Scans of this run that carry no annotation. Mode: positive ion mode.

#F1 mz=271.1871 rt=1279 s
55.0615	2
105.0444	3
122.0345	2
125.0959	2
135.1173	2
141.0012	3
143.0869	2
144.0672	4
149.1152	2
151.1124	2
154.0451	3
158.0275	5
162.1361	2
167.1063	3
180.0999	3
189.0453	2
214.0882	3
224.0521	2
231.8546	3
248.9206	2
255.1202	2
271.1880	100

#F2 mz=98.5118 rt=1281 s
58.0279	100
87.0040	34
96.0099	34

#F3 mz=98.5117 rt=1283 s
55.9355	73
58.0277	70
69.0333	43
90.9489	100

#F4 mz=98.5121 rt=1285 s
45.0335	31
58.0303	34
69.0490	34
87.0036	100
96.0085	30

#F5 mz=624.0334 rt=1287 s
289.9431	6
331.9529	6
351.9585	5
393.9703	8
413.9767	6
455.9878	6
475.9923	7
477.9892	7
540.0053	15
558.0170	5
622.0282	100
624.0339	4

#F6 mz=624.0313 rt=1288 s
289.9429	5
290.9275	5
331.9529	7
393.9708	7
413.9762	6
415.9706	4
455.9878	5
475.9934	6
477.9888	7
540.0061	11
558.0151	4
622.0284	100
624.0325	4

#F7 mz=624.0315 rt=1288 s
331.9530	6
351.9593	5
393.9697	7
413.9767	4
415.9728	4
455.9857	5
475.9932	6
477.9885	5
540.0054	11
622.0289	100

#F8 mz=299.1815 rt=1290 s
97.0646	11
105.0794	6
107.0847	8
119.0867	8
129.0721	6
133.0997	7
139.0190	6
144.9550	6
190.0962	6
196.0914	9
199.1484	6
216.9542	5
217.1839	6
232.9369	6
234.0625	6
239.0892	6
250.8917	6
256.9013	6
257.2477	9
267.9005	6
280.1588	7
299.1833	100

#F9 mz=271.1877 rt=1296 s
53.0390	8
91.0534	5
92.0506	6
93.0344	8
93.0690	7
103.0237	6
119.0871	6
121.1042	6
137.0948	6
183.0624	8
188.0442	5
193.0668	5
204.0590	6
208.2080	5
216.1824	6
229.9455	5
235.1637	6
242.0704	5
254.2114	12
255.2132	10
261.2422	5
271.1880	100

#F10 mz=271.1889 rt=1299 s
55.0546	9
61.0423	6
93.0709	7
107.0844	12
110.1185	7
128.0800	5
131.9745	6
138.1248	6
144.0690	6
147.1155	8
165.0584	6
207.9933	7
208.1789	5
215.0764	6
223.0709	8
229.2187	10
237.0415	6
243.0432	7
245.0846	6
255.1601	10
257.0679	7
271.1890	100

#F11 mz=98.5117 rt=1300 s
45.0333	66
53.9393	26
56.9653	32
57.9334	32
58.0299	100
69.0349	31
82.0651	42
87.0029	88
95.0214	39
97.0084	31

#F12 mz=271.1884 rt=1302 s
96.0825	7
108.0443	6
109.1011	8
123.0807	5
135.1180	6
139.0467	7
143.0592	5
145.9997	6
149.1357	8
153.1280	7
155.0483	6
166.0931	7
167.0698	8
175.0387	9
176.1542	7
187.1477	6
192.0669	5
198.1116	6
202.0901	6
212.0986	5
229.2166	10
271.1879	100

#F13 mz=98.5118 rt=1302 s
45.0398	67
58.0288	84
87.0051	80
89.9524	65
92.9496	100
96.0098	47
96.9944	59

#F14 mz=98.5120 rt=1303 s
46.9686	48
55.0172	41
58.0288	100
69.0318	55
97.0096	62

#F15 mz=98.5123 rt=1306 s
55.9335	52
57.9330	52
69.0361	100
77.0093	70
83.9404	85
86.0205	100
89.9504	72
92.9450	80

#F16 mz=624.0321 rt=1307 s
289.9422	4
331.9534	5
351.9594	4
393.9703	9
413.9765	6
455.9866	4
475.9927	7
477.9889	7
540.0063	10
558.0154	5
622.0290	100
624.0336	5

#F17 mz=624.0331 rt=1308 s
287.9472	4
289.9427	6
329.9573	4
331.9531	7
351.9595	4
393.9696	10
413.9773	6
455.9857	8
475.9940	8
477.9884	9
540.0059	12
558.0148	6
622.0281	100

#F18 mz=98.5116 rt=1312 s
58.0284	100
68.9529	35
90.9512	16

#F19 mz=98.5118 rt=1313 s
53.0380	42
55.0170	31
58.0287	100
58.9648	27
90.9487	33
96.0076	90

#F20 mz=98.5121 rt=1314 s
58.0288	100
67.9509	25
68.9515	15
96.0080	25

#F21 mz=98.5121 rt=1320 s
58.0280	71
68.9525	40
69.0443	61
85.9421	60
87.0040	57
90.9484	72
96.0098	100

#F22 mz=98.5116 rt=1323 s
57.0358	100
70.0681	59

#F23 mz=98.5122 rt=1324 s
58.0285	100
58.0435	38
69.0336	33
87.0031	95
90.9463	95
93.9548	44
97.0104	90

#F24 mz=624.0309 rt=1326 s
331.9532	5
393.9703	7
413.9767	5
455.9867	6
475.9943	5
477.9901	7
540.0056	12
622.0293	100
624.0348	5

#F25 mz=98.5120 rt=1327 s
55.0546	40
58.0298	71
69.0351	36
87.0046	100
97.0067	22

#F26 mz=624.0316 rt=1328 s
245.9373	5
287.9472	5
289.9441	5
329.9578	4
331.9532	9
351.9600	5
393.9697	9
413.9760	7
455.9873	5
475.9925	9
477.9899	8
540.0057	11
558.0161	5
622.0285	100
624.0337	5

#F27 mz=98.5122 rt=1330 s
58.0295	89
72.0827	44
90.9482	45
93.9647	39
95.0089	73
96.0090	100
97.0080	94

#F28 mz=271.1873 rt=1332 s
55.0546	9
57.0698	10
69.0690	12
105.0757	7
115.0550	17
119.0859	9
140.0286	10
141.0548	7
144.0694	9
152.9870	8
157.0087	8
158.0374	9
160.1227	9
167.0717	8
187.1476	8
193.0648	8
195.1394	9
201.0537	17
219.1758	14
228.2659	9
238.1451	8
271.1872	100

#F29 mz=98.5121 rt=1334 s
55.9333	100
58.0292	60
68.0503	50
69.0338	81
86.0074	40

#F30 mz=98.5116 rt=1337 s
58.0296	100
88.0147	62
90.9486	47
96.0108	75

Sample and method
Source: Stereospermum acuminatissimum
Study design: Dereplication of iridoid-type compounds in an extract of Stereospermum acuminatissimum using GNPS molecular networking.
Dataset: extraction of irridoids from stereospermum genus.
